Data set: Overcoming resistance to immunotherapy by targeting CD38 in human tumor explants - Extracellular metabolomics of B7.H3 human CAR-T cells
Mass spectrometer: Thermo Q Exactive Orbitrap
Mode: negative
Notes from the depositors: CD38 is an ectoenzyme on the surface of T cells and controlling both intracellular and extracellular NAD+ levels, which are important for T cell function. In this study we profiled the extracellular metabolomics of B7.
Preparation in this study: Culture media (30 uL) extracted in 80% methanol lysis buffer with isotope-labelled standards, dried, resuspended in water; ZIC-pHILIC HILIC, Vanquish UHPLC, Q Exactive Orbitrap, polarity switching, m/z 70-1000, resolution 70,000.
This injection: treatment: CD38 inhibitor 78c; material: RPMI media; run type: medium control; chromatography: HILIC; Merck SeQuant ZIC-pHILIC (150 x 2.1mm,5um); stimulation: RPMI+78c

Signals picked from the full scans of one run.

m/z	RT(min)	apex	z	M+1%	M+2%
452.095	9.50	1.1e6	-	-	-
437.020	9.50	5.7e5	-	-	-
123.902	9.50	4.9e5	-	-	-
393.048	9.50	2.9e5	-	-	-
355.052	9.50	2.4e5	-	-	-
350.048	9.50	2.3e5	-	-	-
337.077	9.52	6.6e5	-	-	-
197.006	9.52	4.5e5	-	-	-
171.026	9.52	3.8e5	-	-	-
255.114	9.52	2.5e5	-	-	-
309.080	9.54	8.1e5	-	-	-
356.975	9.54	7.7e5	-	-	-
123.056	9.54	6.0e5	-	-	-
174.964	9.54	5.2e5	-	-	-
366.067	9.54	3.1e5	-	-	-
175.042	9.54	2.5e5	-	-	-
175.051	9.54	2.5e5	-	-	-
866.357	9.58	1.2e6	2	86	-
309.046	9.58	7.4e5	-	-	-
349.041	9.58	5.0e5	-	-	-
346.137	9.58	3.3e5	-	-	-
577.233	9.61	8.1e5	3	94	-
175.018	9.61	6.2e5	-	-	-
432.924	9.61	5.3e5	-	-	-
432.673	9.61	5.2e5	-	-	-
201.099	9.61	4.9e5	-	-	-
345.937	9.61	3.6e5	-	-	-
336.057	9.61	2.6e5	-	-	-
166.054	9.63	8.5e5	-	-	-
385.062	9.63	7.3e5	1	21	-
194.045	9.63	4.8e5	-	-	-
243.062	9.63	4.2e5	-	-	-
337.041	9.65	1.1e6	1	13	-
324.093	9.65	1.1e6	1	14	-
251.040	9.65	6.8e5	-	-	-
289.067	9.65	3.0e5	-	-	-
265.082	9.67	1.7e6	-	-	-
177.040	9.67	5.4e5	-	-	-
291.072	9.67	4.1e5	-	-	-
258.920	9.67	3.6e5	-	-	-
258.070	9.67	3.0e5	-	-	-
433.174	9.67	2.9e5	-	-	-
193.035	9.69	8.0e5	-	-	-
332.975	9.69	3.1e5	-	-	-
133.014	9.71	2.0e6	-	-	-
209.030	9.71	1.3e6	-	-	-
171.030	9.71	1.2e6	-	-	-
153.019	9.71	7.2e5	-	-	-
272.086	9.71	2.6e5	-	-	-
323.062	9.73	2.3e6	-	-	-
231.059	9.73	1.4e6	-	-	-
201.040	9.73	1.1e6	-	-	-
257.033	9.73	1.1e6	-	-	-
278.000	9.73	9.6e5	-	-	-
284.098	9.73	8.7e5	-	-	-
175.061	9.73	8.2e5	-	-	-
343.030	9.73	7.9e5	-	-	-
236.987	9.73	4.7e5	-	-	-
208.009	9.73	4.2e5	-	-	-
278.051	9.73	3.6e5	-	-	-
229.035	9.73	3.5e5	-	-	-
183.030	9.73	3.2e5	-	-	-
378.073	9.73	2.5e5	-	-	-
219.051	9.75	2.3e6	1	10	-
246.042	9.75	1.6e6	-	-	-
203.019	9.75	1.4e6	1	9	-
365.053	9.75	1.2e6	1	14	-
391.088	9.75	7.8e5	-	-	-
382.100	9.75	6.7e5	-	-	-
285.986	9.75	6.0e5	-	-	-
77.028	9.75	5.7e5	-	-	-
234.062	9.75	4.4e5	-	-	-
200.056	9.75	4.3e5	-	-	-
144.028	9.75	4.1e5	-	-	-
144.015	9.75	3.9e5	-	-	-
248.041	9.75	3.8e5	-	-	-
204.051	9.75	3.8e5	-	-	-
216.067	9.75	3.3e5	-	-	-
292.084	9.75	3.2e5	-	-	-
185.009	9.75	3.2e5	-	-	-
288.053	9.75	3.0e5	-	-	-
164.028	9.75	2.7e5	-	-	-
279.072	9.75	2.3e5	-	-	-
108.042	9.77	1.2e6	-	-	-
304.048	9.77	1.1e6	-	-	-
217.063	9.77	8.7e5	-	-	-
245.046	9.77	4.2e5	-	-	-
255.062	9.77	3.3e5	-	-	-
351.074	9.77	3.2e5	-	-	-
72.009	9.77	2.7e5	-	-	-
276.053	9.79	1.0e6	-	-	-
214.048	9.79	9.6e5	-	-	-
100.985	9.79	8.4e5	-	-	-
273.070	9.79	6.7e5	-	-	-
108.045	9.79	5.8e5	-	-	-
205.035	9.79	4.7e5	-	-	-
349.077	9.79	4.3e5	-	-	-
427.035	9.79	4.2e5	-	-	-
240.062	9.79	3.7e5	-	-	-
389.985	9.79	3.6e5	-	-	-
461.074	9.79	3.6e5	-	-	-
266.998	9.79	3.5e5	-	-	-
377.072	9.79	3.4e5	-	-	-
104.039	9.79	3.1e5	-	-	-
167.046	9.79	3.0e5	-	-	-
369.046	9.79	2.8e5	-	-	-
275.056	9.79	2.8e5	-	-	-
324.065	9.79	2.8e5	-	-	-
387.057	9.79	2.5e5	-	-	-
407.083	9.79	2.5e5	-	-	-
533.135	9.79	2.4e5	-	-	-
505.012	9.79	2.3e5	-	-	-
160.025	9.81	2.2e6	-	-	-
372.970	9.81	1.7e6	1	18	-
305.051	9.81	1.6e6	1	11	-
319.078	9.81	1.6e6	-	-	-
351.104	9.81	1.0e6	1	16	-
146.038	9.81	7.8e5	-	-	-
198.954	9.81	7.2e5	-	-	-
215.019	9.81	6.7e5	-	-	-
344.976	9.81	5.8e5	-	-	-
320.062	9.81	5.4e5	-	-	-
314.965	9.81	5.4e5	-	-	-
292.067	9.81	5.1e5	-	-	-
333.046	9.81	4.8e5	-	-	-
371.974	9.81	4.6e5	-	-	-
364.057	9.81	3.5e5	-	-	-
360.055	9.81	3.2e5	-	-	-
273.057	9.81	2.8e5	-	-	-
303.052	9.81	2.8e5	-	-	-
233.030	9.81	2.5e5	-	-	-
75.028	9.81	2.5e5	-	-	-
321.046	9.82	8.3e5	-	-	-
152.002	9.82	4.7e5	-	-	-
262.056	9.82	2.9e5	-	-	-
178.072	9.82	2.5e5	-	-	-
409.098	9.84	1.3e6	-	-	-
249.061	9.84	4.1e5	-	-	-
232.082	9.84	3.8e5	-	-	-
321.094	9.84	3.8e5	-	-	-
218.067	9.84	3.7e5	-	-	-
488.161	9.84	3.2e5	-	-	-
290.051	9.86	9.3e5	-	-	-
315.068	9.86	7.0e5	1	26	-
186.025	9.86	5.8e5	-	-	-
107.066	9.86	5.0e5	-	-	-
250.019	9.86	4.4e5	-	-	-
231.014	9.86	4.3e5	-	-	-
331.055	9.86	4.3e5	-	-	-
144.006	9.86	4.2e5	-	-	-
184.001	9.86	4.1e5	-	-	-
405.067	9.86	3.4e5	-	-	-
244.046	9.86	2.4e5	-	-	-
188.056	9.86	2.4e5	-	-	-
269.007	9.86	2.3e5	-	-	-
337.062	9.88	1.4e6	-	-	-
147.043	9.88	7.5e5	-	-	-
134.049	9.88	6.9e5	-	-	-
450.947	9.88	4.1e5	-	-	-
159.041	9.88	3.7e5	-	-	-
337.050	9.88	3.5e5	-	-	-
276.072	9.88	3.5e5	-	-	-
198.040	9.88	2.9e5	-	-	-
228.051	9.88	2.7e5	-	-	-
172.061	9.88	2.7e5	-	-	-
267.011	9.90	2.3e6	-	-	-
216.051	9.90	1.6e6	1	10	-
297.022	9.90	1.5e6	-	-	-
275.040	9.90	1.5e6	1	12	-
359.044	9.90	5.1e5	-	-	-
353.036	9.90	4.3e5	-	-	-
151.056	9.90	4.0e5	-	-	-
320.011	9.90	2.9e5	-	-	-
169.014	9.90	2.3e5	-	-	-
162.041	9.92	5.7e5	-	-	-
187.024	9.92	5.5e5	-	-	-
103.999	9.92	4.2e5	-	-	-
343.123	9.92	3.8e5	-	-	-
186.040	9.94	2.1e6	-	-	-
301.065	9.96	1.7e6	1	9	-
189.040	9.96	6.3e5	-	-	-
327.047	9.96	6.0e5	-	-	-
323.047	9.96	4.0e5	-	-	-
132.023	9.96	3.6e5	-	-	-
301.052	9.96	2.8e5	-	-	-
265.056	9.98	1.1e6	1	10	-
274.056	9.98	5.0e5	-	-	-
267.072	9.98	4.1e5	-	-	-
257.125	9.98	3.9e5	-	-	-
232.046	9.98	3.0e5	-	-	-
182.009	9.98	2.8e5	-	-	-
181.062	9.98	2.4e5	-	-	-
132.041	10.00	6.5e5	-	-	-
132.024	10.00	6.2e5	-	-	-
243.062	10.00	3.9e5	-	-	-
271.057	10.00	3.5e5	-	-	-
270.988	10.02	9.3e5	-	-	-
433.079	10.02	4.5e5	-	-	-
335.062	10.02	3.6e5	-	-	-
225.051	10.02	2.5e5	-	-	-
278.051	10.02	2.5e5	-	-	-
175.047	10.04	1.5e6	-	-	-
160.061	10.04	1.4e6	-	-	-
172.010	10.04	6.1e5	-	-	-
330.066	10.04	4.5e5	-	-	-
411.058	10.04	4.0e5	-	-	-
346.039	10.04	3.9e5	-	-	-
276.036	10.04	3.9e5	-	-	-
169.986	10.04	3.9e5	-	-	-
302.051	10.04	3.5e5	-	-	-
303.023	10.04	3.4e5	-	-	-
442.069	10.04	3.4e5	-	-	-
220.082	10.04	3.2e5	-	-	-
272.041	10.04	2.7e5	-	-	-
89.035	10.04	2.7e5	-	-	-
236.003	10.04	2.7e5	-	-	-
114.019	10.06	1.9e6	-	-	-
133.027	10.06	5.2e5	-	-	-
309.031	10.06	4.4e5	-	-	-
309.019	10.06	3.1e5	-	-	-
193.061	10.06	3.0e5	-	-	-
292.060	10.06	2.9e5	-	-	-
214.035	10.06	2.8e5	-	-	-
156.030	10.06	2.5e5	-	-	-
383.972	10.06	2.4e5	-	-	-
236.077	10.06	2.3e5	-	-	-
130.087	10.07	2.3e6	-	-	-
224.023	10.07	5.7e5	-	-	-
202.035	10.07	4.1e5	-	-	-
377.053	10.07	3.3e5	-	-	-
213.001	10.07	2.6e5	-	-	-
477.069	10.07	2.6e5	-	-	-
246.061	10.09	5.7e5	-	-	-
212.020	10.09	5.1e5	-	-	-
363.073	10.11	1.4e6	-	-	-
171.006	10.11	9.4e5	-	-	-
336.074	10.11	3.9e5	-	-	-
264.072	10.11	2.9e5	-	-	-
306.063	10.11	2.9e5	-	-	-
336.109	10.13	2.2e6	-	-	-
319.076	10.13	2.1e6	1	13	-
395.063	10.13	1.0e6	-	-	-
229.011	10.13	6.5e5	-	-	-
102.019	10.13	4.7e5	-	-	-
251.051	10.13	4.6e5	-	-	-
199.024	10.13	4.6e5	-	-	-
259.056	10.13	4.1e5	-	-	-
459.007	10.13	3.3e5	-	-	-
381.030	10.13	3.3e5	-	-	-
345.011	10.13	3.2e5	-	-	-
338.090	10.13	2.7e5	-	-	-
335.090	10.13	2.7e5	-	-	-
394.067	10.13	2.6e5	-	-	-
275.135	10.13	2.6e5	-	-	-
181.014	10.13	2.6e5	-	-	-
283.066	10.15	2.7e5	-	-	-
346.007	10.17	1.2e6	1	15	-
256.046	10.19	1.0e6	-	-	-
308.098	10.19	9.8e5	1	13	-
285.095	10.19	3.6e5	-	-	-
243.014	10.19	3.4e5	-	-	-
122.024	10.21	2.5e6	1	6	-
131.035	10.21	1.7e6	-	-	-
338.021	10.21	4.5e5	-	-	-
164.050	10.21	3.7e5	-	-	-
291.035	10.21	2.7e5	-	-	-
166.998	10.21	2.4e5	-	-	-
172.958	10.23	2.3e6	-	-	-
232.924	10.23	4.3e5	-	-	-
279.083	10.23	4.0e5	-	-	-
293.051	10.23	3.4e5	-	-	-
248.077	10.23	2.8e5	-	-	-
506.172	10.23	2.5e5	-	-	-
351.102	10.25	2.1e6	1	17	-
127.999	10.25	8.1e5	-	-	-
364.985	10.25	5.0e5	-	-	-
268.030	10.27	2.1e6	-	-	-
154.947	10.27	7.4e5	-	-	-
329.120	10.27	3.9e5	-	-	-
442.962	10.27	3.9e5	-	-	-
341.109	10.27	3.1e5	-	-	-
227.019	10.27	2.9e5	-	-	-
538.147	10.27	2.7e5	-	-	-
373.084	10.27	2.5e5	-	-	-
359.087	10.27	2.4e5	-	-	-
96.985	10.27	2.4e5	-	-	-
186.038	10.29	1.9e6	1	11	-
267.033	10.29	5.4e5	-	-	-
301.067	10.29	4.5e5	-	-	-
204.036	10.29	3.9e5	-	-	-
193.035	10.29	3.7e5	-	-	-
190.053	10.29	3.6e5	-	-	-
263.040	10.29	3.0e5	-	-	-
208.028	10.31	1.2e6	-	-	-
337.041	10.31	1.2e6	1	13	-
108.045	10.31	4.8e5	-	-	-
73.029	10.33	2.1e6	-	-	-
219.051	10.33	1.0e6	-	-	-
339.056	10.33	5.8e5	-	-	-
378.065	10.33	5.1e5	-	-	-
316.065	10.33	4.6e5	-	-	-
274.002	10.33	3.1e5	-	-	-
371.047	10.33	3.0e5	-	-	-
355.051	10.33	2.9e5	-	-	-
318.094	10.33	2.4e5	-	-	-
390.981	10.34	1.5e6	-	-	-
396.076	10.34	3.1e5	1	34	-
381.083	10.34	2.6e5	-	-	-
382.079	10.36	1.3e6	1	11	-
296.037	10.36	1.1e6	-	-	-
196.025	10.36	4.3e5	-	-	-
221.066	10.36	2.6e5	-	-	-
152.035	10.36	2.4e5	-	-	-
173.957	10.36	2.4e5	-	-	-
218.030	10.38	1.6e6	1	10	-
365.053	10.38	5.4e5	-	-	-
389.985	10.38	3.9e5	-	-	-
468.958	10.38	3.5e5	1	38	-
335.042	10.38	2.8e5	-	-	-
231.051	10.38	2.3e5	-	-	-
154.947	10.40	6.5e5	-	-	-
95.980	10.42	1.4e6	-	-	-
347.042	10.42	6.6e5	1	21	-
293.996	10.42	5.7e5	-	-	-
361.039	10.42	4.6e5	-	-	-
96.977	10.44	9.8e5	-	-	-
363.037	10.44	7.9e5	1	13	15
385.051	10.44	5.9e5	-	-	-
250.986	10.44	3.7e5	-	-	-
486.023	10.44	3.5e5	-	-	-
242.961	10.44	3.0e5	-	-	-
74.994	10.44	2.8e5	-	-	-
362.041	10.44	2.5e5	-	-	-
319.047	10.44	2.3e5	-	-	-
76.970	10.46	1.8e6	-	-	-
152.980	10.46	1.5e6	-	-	-
487.020	10.46	1.3e6	1	18	-
423.039	10.46	1.0e6	-	-	-
405.028	10.46	8.4e5	-	-	-
343.028	10.46	6.7e5	1	17	-
313.004	10.46	6.4e5	-	-	-
441.049	10.46	6.0e5	-	-	-
213.001	10.46	4.9e5	-	-	-
377.016	10.46	4.5e5	-	-	-
281.027	10.46	4.3e5	-	-	-
157.123	10.46	3.9e5	-	-	-
258.038	10.46	3.5e5	-	-	-
166.044	10.46	3.5e5	-	-	-
251.017	10.46	3.1e5	-	-	-
294.993	10.48	2.3e6	1	10	6
505.030	10.48	6.1e5	1	15	-
381.048	10.48	5.8e5	-	-	-
147.036	10.48	4.2e5	-	-	-
251.003	10.48	2.8e5	-	-	-
261.131	10.48	2.5e5	-	-	-
454.088	10.50	1.9e6	-	-	-
217.016	10.50	1.0e6	-	-	-
580.258	10.50	6.2e5	-	-	-
502.979	10.50	5.8e5	-	-	-
559.059	10.50	3.7e5	1	31	-
189.051	10.50	2.8e5	-	-	-
173.026	10.50	2.5e5	-	-	-
418.043	10.50	2.4e5	-	-	-
253.049	10.50	2.4e5	-	-	-
245.030	10.52	1.5e6	1	10	-
443.013	10.52	8.1e5	1	19	-
83.014	10.54	1.9e6	-	-	-
391.011	10.54	4.1e5	-	-	-
520.989	10.54	3.5e5	-	-	-
216.019	10.54	3.4e5	-	-	-
74.007	10.54	3.0e5	-	-	-
449.053	10.54	2.9e5	-	-	-
446.074	10.54	2.6e5	-	-	-
475.007	10.54	2.6e5	-	-	-
453.025	10.56	1.2e6	-	-	-
387.053	10.56	7.1e5	-	-	-
130.998	10.56	6.8e5	-	-	-
228.051	10.56	6.8e5	-	-	-
431.043	10.56	5.8e5	-	-	-
471.035	10.56	5.6e5	-	-	-
425.003	10.58	1.7e6	1	16	-
501.023	10.58	1.5e6	-	-	-
278.996	10.58	5.5e5	-	-	-
276.972	10.58	5.0e5	-	-	-
369.043	10.58	3.2e5	-	-	-
413.032	10.58	3.0e5	-	-	-
523.005	10.58	2.9e5	-	-	-
342.990	10.58	2.7e5	-	-	-
243.007	10.58	2.7e5	-	-	-
153.980	10.58	2.6e5	-	-	-
191.008	10.58	2.5e5	-	-	-
86.033	10.58	2.3e5	-	-	-
240.015	10.59	1.1e6	-	-	-
117.997	10.59	5.2e5	-	-	-
294.082	10.59	4.7e5	-	-	-
479.039	10.59	4.0e5	-	-	-
147.034	10.59	3.9e5	-	-	-
439.029	10.59	3.2e5	-	-	-
265.056	10.59	3.1e5	-	-	-
129.015	10.59	3.1e5	-	-	-
